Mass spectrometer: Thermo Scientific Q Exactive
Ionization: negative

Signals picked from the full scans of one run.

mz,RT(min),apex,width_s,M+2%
271.228,15.76,1.2e5,2,-
144.066,15.76,1.2e5,7,-
118.030,15.76,1.1e5,2,-
183.102,15.76,1.1e5,4,-
227.165,15.76,1.1e5,2,-
187.134,15.76,1.0e5,2,-
241.181,15.76,8.9e4,4,-
239.129,15.76,8.4e4,2,-
253.144,15.76,8.0e4,3,-
188.073,15.76,7.9e4,4,-
92.025,15.76,7.6e4,78,-
199.097,15.76,7.5e4,5,-
297.243,15.76,7.3e4,2,-
142.051,15.76,7.2e4,11,-
210.150,15.76,6.6e4,4,-
211.097,15.76,6.5e4,2,-
215.051,15.76,6.5e4,3,-
168.103,15.76,5.2e4,7,-
194.082,15.76,5.0e4,15,-
161.035,15.76,5.0e4,2,-
249.149,15.76,4.8e4,4,-
155.063,15.76,4.5e4,19,-
119.076,15.77,3.3e5,7,-
118.993,15.78,4.5e5,7,-
96.939,15.78,1.8e5,9,-
394.846,15.81,4.4e4,21,-
97.000,15.82,1.7e5,7,-
98.974,15.82,1.6e5,7,-
156.998,15.85,2.4e5,21,-
105.955,15.85,1.3e5,13,-
126.905,15.87,1.9e5,8,-
106.041,15.90,3.3e5,10,-
181.062,15.90,8.3e4,5,-
120.041,15.90,5.8e4,21,-
161.913,15.91,4.5e4,36,-
126.905,15.93,2.0e5,3,-
118.993,15.95,4.3e5,10,-
121.073,15.95,5.4e4,3,-
105.955,15.97,9.6e4,3,-
119.077,15.98,3.7e5,4,-
171.103,16.00,4.5e5,2,-
135.045,16.00,3.0e5,2,-
108.046,16.00,2.3e5,2,-
185.118,16.00,2.3e5,2,-
269.212,16.00,2.1e5,2,-
213.149,16.00,1.7e5,2,-
199.134,16.00,1.7e5,2,-
173.118,16.00,1.4e5,2,-
183.102,16.00,1.4e5,2,-
187.134,16.00,9.1e4,4,-
271.228,16.00,7.5e4,4,-
134.025,16.00,5.5e4,7,-
149.061,16.00,4.8e4,5,-
96.960,16.01,4.5e5,17,-
126.905,16.01,2.2e5,4,-
141.071,16.01,4.6e4,9,-
119.077,16.02,3.7e5,9,-
105.955,16.02,1.0e5,4,-
97.000,16.03,1.5e5,7,-
155.063,16.03,5.6e4,25,-
198.983,16.04,9.6e4,118,-
314.880,16.05,1.6e5,118,-
356.861,16.05,7.9e4,75,-
358.887,16.05,5.6e4,121,-
176.944,16.05,4.8e4,115,-
118.993,16.06,3.5e5,5,-
126.905,16.06,2.4e5,8,-
352.213,16.06,4.8e4,12,-
96.960,16.10,4.8e5,9,-
155.064,16.10,4.9e4,9,-
94.030,16.12,3.4e5,4,-
123.056,16.12,1.9e5,4,-
224.165,16.12,1.6e5,2,-
122.025,16.12,1.5e5,8,-
123.036,16.12,1.4e5,2,-
213.149,16.12,1.2e5,4,-
187.134,16.12,7.1e4,4,-
227.165,16.12,7.1e4,4,-
210.150,16.12,6.3e4,3,-
241.181,16.12,5.5e4,4,-
118.993,16.15,4.6e5,12,-
204.087,16.15,1.8e5,12,-
96.939,16.15,1.4e5,20,-
154.939,16.15,5.6e4,27,-
272.924,16.16,8.1e4,102,-
332.891,16.17,5.5e4,74,-
105.955,16.19,1.1e5,7,-
119.077,16.22,4.8e5,5,-
96.960,16.22,4.8e5,4,-
105.955,16.25,1.0e5,5,-
97.000,16.26,1.4e5,22,-
173.082,16.26,6.6e4,68,-
237.942,16.28,6.6e4,121,-
119.077,16.29,4.3e5,6,-
126.905,16.29,2.4e5,15,-
96.939,16.30,1.2e5,15,-
140.964,16.30,4.5e4,6,-
118.993,16.36,4.5e5,12,-
145.067,16.37,1.7e5,6,-
135.045,16.37,1.7e5,17,-
188.073,16.37,1.5e5,2,-
122.025,16.37,1.5e5,26,-
127.051,16.37,6.8e4,30,-
172.061,16.37,5.1e4,17,-
264.109,16.38,2.3e5,3,-
138.067,16.38,5.8e4,14,-
154.940,16.39,4.8e4,11,-
105.955,16.41,1.1e5,82,-
346.260,16.43,1.4e5,3,-
165.078,16.43,6.5e4,8,-
130.135,16.43,5.3e4,10,-
102.056,16.44,2.7e5,108,-
88.040,16.44,1.9e5,96,-
141.071,16.47,4.5e4,9,-
96.960,16.49,4.8e5,14,-
274.872,16.49,1.9e5,100,-
96.939,16.49,1.2e5,4,-
119.077,16.56,4.4e5,4,-
97.000,16.56,1.2e5,15,-
118.993,16.58,3.0e5,6,-
181.062,16.58,9.5e4,4,-
119.077,16.61,4.3e5,8,-
126.905,16.62,2.6e5,6,-
96.960,16.63,4.7e5,7,-
118.993,16.67,3.6e5,5,-
96.939,16.68,1.1e5,8,-
126.905,16.72,2.7e5,7,-
119.077,16.73,4.6e5,6,-
294.993,16.74,1.3e5,107,-
96.939,16.76,8.6e4,5,-
122.025,16.77,9.9e4,10,-
126.905,16.78,2.5e5,2,-
96.960,16.81,4.9e5,8,-
119.077,16.82,4.3e5,3,-
96.960,16.85,4.7e5,25,-
123.036,16.86,1.2e5,2,-
119.077,16.88,4.4e5,5,-
98.967,16.88,5.9e4,169,-
96.939,16.89,1.1e5,5,-
234.913,16.91,1.5e5,111,-
119.077,16.94,4.7e5,3,-
200.943,16.95,5.9e4,144,-
348.912,16.96,8.8e4,102,-
175.946,16.96,7.0e4,115,-
294.906,16.96,5.1e4,120,-
118.993,16.97,4.6e5,7,-
293.176,16.97,4.3e5,2,-
269.212,16.97,2.2e5,2,-
181.062,16.97,2.1e5,2,-
235.181,16.97,2.0e5,2,-
346.260,16.97,1.5e5,4,-
165.078,16.97,1.3e5,2,-
224.165,16.97,1.2e5,2,-
352.213,16.97,9.4e4,3,-
121.040,16.97,8.8e4,4,-
271.228,16.97,8.4e4,3,-
139.051,16.97,8.2e4,31,-
215.051,16.97,7.0e4,3,-
151.051,16.97,5.9e4,17,-
299.201,16.97,5.5e4,3,-
125.044,16.97,5.4e4,14,-
241.181,16.97,5.2e4,5,-
167.082,16.97,4.8e4,4,-
97.001,17.00,1.0e5,9,-
270.935,17.05,6.1e4,79,-
130.135,17.05,5.6e4,19,-
141.070,17.05,5.1e4,45,-
140.964,17.06,4.5e4,6,-
121.041,17.07,4.7e4,21,-
126.905,17.07,2.9e5,18,-
120.067,17.07,1.9e5,41,-
155.046,17.07,4.9e4,44,-
264.109,17.11,2.6e5,2,-
204.087,17.11,1.9e5,2,-
97.041,17.11,1.6e5,20,-
111.056,17.11,1.6e5,9,-
234.098,17.11,1.3e5,14,-
188.073,17.11,1.1e5,2,-
114.056,17.11,9.7e4,22,-
165.067,17.11,7.4e4,18,-
232.082,17.11,7.1e4,27,-
158.082,17.11,6.7e4,14,-
125.036,17.11,5.8e4,15,-
297.243,17.11,5.7e4,13,-
243.179,17.11,4.5e4,9,-
145.067,17.12,1.6e5,15,-
191.056,17.12,1.3e5,17,-
221.066,17.12,1.3e5,11,-
122.025,17.12,1.3e5,20,-
220.082,17.12,1.2e5,4,-
124.052,17.12,1.0e5,20,-
110.036,17.12,8.7e4,98,-
138.067,17.12,7.7e4,17,-
175.072,17.12,6.8e4,14,-
160.061,17.12,4.5e4,30,-
196.910,17.13,4.8e4,60,-
350.860,17.13,4.4e4,44,-
118.994,17.16,3.8e5,4,-
119.077,17.16,3.5e5,5,-
119.077,17.18,4.3e5,3,-
126.905,17.19,2.6e5,8,-
330.901,17.21,9.7e4,99,-
96.939,17.24,9.8e4,4,-
372.971,17.24,5.9e4,104,-
196.904,17.26,5.1e4,15,-
96.960,17.27,4.5e5,28,-
264.109,17.30,2.3e5,2,-
204.087,17.30,1.6e5,2,-
105.019,17.30,1.5e5,26,-
92.011,17.30,1.4e5,5,-
123.036,17.30,1.3e5,2,-
121.074,17.30,1.1e5,2,-
188.073,17.30,9.6e4,5,-
76.012,17.30,6.5e4,6,-
128.072,17.30,4.9e4,6,-
164.072,17.31,2.9e5,14,-
122.025,17.31,1.4e5,13,-
269.212,17.31,1.2e5,5,-
208.082,17.31,1.0e5,33,-
224.165,17.31,8.1e4,5,-
148.044,17.31,6.7e4,5,-
97.001,17.33,8.2e4,3,-
117.075,17.34,2.6e5,6,-
181.062,17.34,2.3e5,2,-
111.056,17.34,2.1e5,2,-
235.181,17.34,1.5e5,2,-
165.078,17.34,9.4e4,3,-
82.041,17.34,9.2e4,3,-
146.046,17.34,8.3e4,111,-
141.067,17.34,7.2e4,5,-
271.228,17.34,6.1e4,5,-
153.067,17.34,5.7e4,7,-
150.056,17.34,5.2e4,9,-
125.072,17.34,4.9e4,3,-
243.098,17.34,4.8e4,8,-
192.088,17.34,4.7e4,5,-
132.092,17.34,4.5e4,5,-
126.905,17.37,2.5e5,8,-
155.064,17.38,5.7e4,73,-
119.077,17.41,4.6e5,4,-
270.925,17.43,4.4e4,101,-
276.895,17.47,8.2e4,121,-
126.905,17.48,2.8e5,7,-
122.025,17.49,1.0e5,13,-
118.994,17.50,4.2e5,5,-
120.041,17.52,6.1e4,27,-
260.975,17.53,7.8e4,98,-
312.891,17.53,5.4e4,104,-
252.924,17.54,3.4e5,113,-
96.939,17.55,9.2e4,3,-
273.883,17.56,9.1e4,83,-
298.931,17.57,6.6e4,110,-
96.939,17.58,1.0e5,9,-
126.905,17.59,3.3e5,5,-
154.940,17.59,5.4e4,15,-
140.964,17.59,4.8e4,10,-
272.883,17.60,4.4e5,87,-
195.906,17.60,3.7e5,95,-
98.974,17.60,8.6e4,12,-
119.077,17.61,3.5e5,8,-
97.000,17.62,9.1e4,5,-
141.071,17.63,5.1e4,16,-
131.071,17.66,3.3e5,6,-
293.176,17.66,3.1e5,2,-
135.045,17.66,2.6e5,4,-
269.212,17.66,1.8e5,2,-
224.165,17.66,1.7e5,2,-
123.056,17.66,1.7e5,2,-
159.102,17.66,1.5e5,4,-
122.025,17.66,1.4e5,5,-
173.118,17.66,1.4e5,2,-
111.056,17.66,1.2e5,2,-
185.118,17.66,1.1e5,5,-
213.149,17.66,1.1e5,3,-
253.144,17.66,1.0e5,2,-
187.134,17.66,7.7e4,3,-
271.228,17.66,7.7e4,2,-
130.039,17.66,7.1e4,2,-
211.097,17.66,7.0e4,2,-
188.073,17.66,6.7e4,5,-
165.078,17.66,6.7e4,4,-
227.165,17.66,6.3e4,3,-
128.072,17.66,5.8e4,2,-
241.181,17.66,5.2e4,2,-
119.077,17.69,4.8e5,8,-
118.993,17.69,3.1e5,3,-
192.911,17.70,1.3e5,95,-
227.005,17.70,9.2e4,157,-
126.905,17.71,3.3e5,6,-
196.902,17.72,6.2e4,63,-
236.953,17.75,2.7e5,43,-
313.931,17.75,1.3e5,26,-
154.939,17.75,6.7e4,10,-
173.957,17.75,5.3e4,9,-
122.025,17.76,9.9e4,5,-
126.905,17.78,3.3e5,4,-
119.050,17.78,4.7e4,7,-
119.077,17.81,3.2e5,4,-
105.955,17.83,1.1e5,14,-
237.950,17.83,9.2e4,35,-
155.064,17.83,6.6e4,6,-
247.990,17.84,6.0e4,48,-
119.077,17.86,3.3e5,4,-
141.071,17.86,4.6e4,10,-
140.963,17.88,5.4e4,26,-
118.993,17.89,3.6e5,8,-
232.979,17.89,1.1e5,36,-
154.939,17.89,8.0e4,65,-
208.934,17.89,4.9e4,16,-
174.955,17.90,4.8e4,26,-
154.947,17.91,1.6e5,35,-
278.920,17.91,5.5e4,85,-
119.077,17.92,3.4e5,5,-
138.970,17.92,5.6e4,24,-
117.004,17.92,4.9e4,32,-
126.905,17.96,4.0e5,11,-
119.077,17.96,2.3e5,4,-
154.940,17.96,7.0e4,5,-
173.957,17.97,7.9e4,23,-
336.898,17.97,7.0e4,28,-
276.931,17.98,9.5e4,50,-
105.019,17.98,4.8e4,2,-
166.984,17.99,2.8e5,170,-
148.952,18.00,4.9e4,16,-
196.994,18.01,1.9e5,30,-
162.960,18.01,6.5e4,29,-
95.980,18.02,3.3e5,109,-
118.993,18.02,2.7e5,11,-
96.977,18.02,2.4e5,28,-
94.951,18.02,6.0e4,14,-
95.011,18.04,6.1e4,26,-
91.030,18.05,6.6e4,13,-
165.020,18.07,6.5e4,16,-
105.955,18.08,9.3e4,20,-
157.976,18.11,2.3e5,52,-
402.359,18.11,1.4e5,18,-
148.952,18.11,5.9e4,4,-
278.000,18.12,2.0e5,53,-
181.947,18.12,1.2e5,163,-
431.393,18.13,8.4e4,19,-
118.993,18.15,2.4e5,9,-
96.977,18.20,2.2e5,6,-
154.940,18.21,7.2e4,29,-
94.951,18.22,6.4e4,50,-
148.952,18.24,6.3e4,5,-
165.020,18.26,8.0e4,12,-
91.030,18.27,6.8e4,3,-
107.994,18.29,6.3e4,38,-
96.977,18.31,2.3e5,70,-
155.063,18.33,8.0e4,64,-
106.024,18.33,6.0e4,44,-
95.010,18.33,5.9e4,46,-
117.004,18.36,4.7e4,11,-
105.954,18.39,5.1e4,49,-
106.986,18.42,7.5e4,43,-
99.926,18.46,9.0e4,44,-
103.015,18.46,7.8e4,41,-
248.893,18.47,1.0e5,32,-
279.960,18.48,5.7e4,59,-
158.939,18.51,2.1e5,48,-
106.025,18.51,5.4e4,41,-
134.895,18.52,2.8e5,50,-
304.086,18.52,1.0e5,44,-
117.929,18.53,1.7e5,44,-
250.892,18.53,5.1e4,30,-
76.970,18.55,2.6e5,104,-
161.913,18.56,2.9e5,35,-
339.927,18.56,1.0e5,47,-
114.934,18.56,8.6e4,43,-
231.943,18.57,1.8e5,43,-
136.892,18.57,9.5e4,47,-
316.921,18.57,6.1e4,35,-
183.037,18.58,1.4e5,48,-
357.938,18.58,1.4e5,46,-
115.921,18.59,7.0e4,35,-
118.927,18.60,4.6e4,32,-
117.004,18.67,5.3e4,19,-
223.872,18.67,5.3e4,50,-
221.874,18.68,1.2e5,49,-
303.997,18.70,6.5e4,49,-
118.918,18.71,6.1e4,45,-
165.020,18.72,9.8e4,15,-
160.935,18.73,2.6e5,48,-
159.939,18.76,8.5e4,51,-
132.057,18.77,7.9e4,8,-
91.030,18.78,9.2e4,27,-
94.951,18.78,5.1e4,14,-
165.041,18.80,1.3e5,44,-
117.004,18.84,5.3e4,19,-
136.863,18.89,4.5e4,17,-
165.041,18.98,1.3e5,22,-
165.020,19.07,1.0e5,11,-
119.077,19.08,1.6e5,12,-
117.004,19.08,5.0e4,7,-
165.020,19.16,1.0e5,4,-
136.863,19.17,6.5e4,14,-
165.041,19.22,1.2e5,5,-
118.994,19.25,1.5e5,4,-
165.020,19.25,1.0e5,7,-
118.993,19.30,1.7e5,12,-
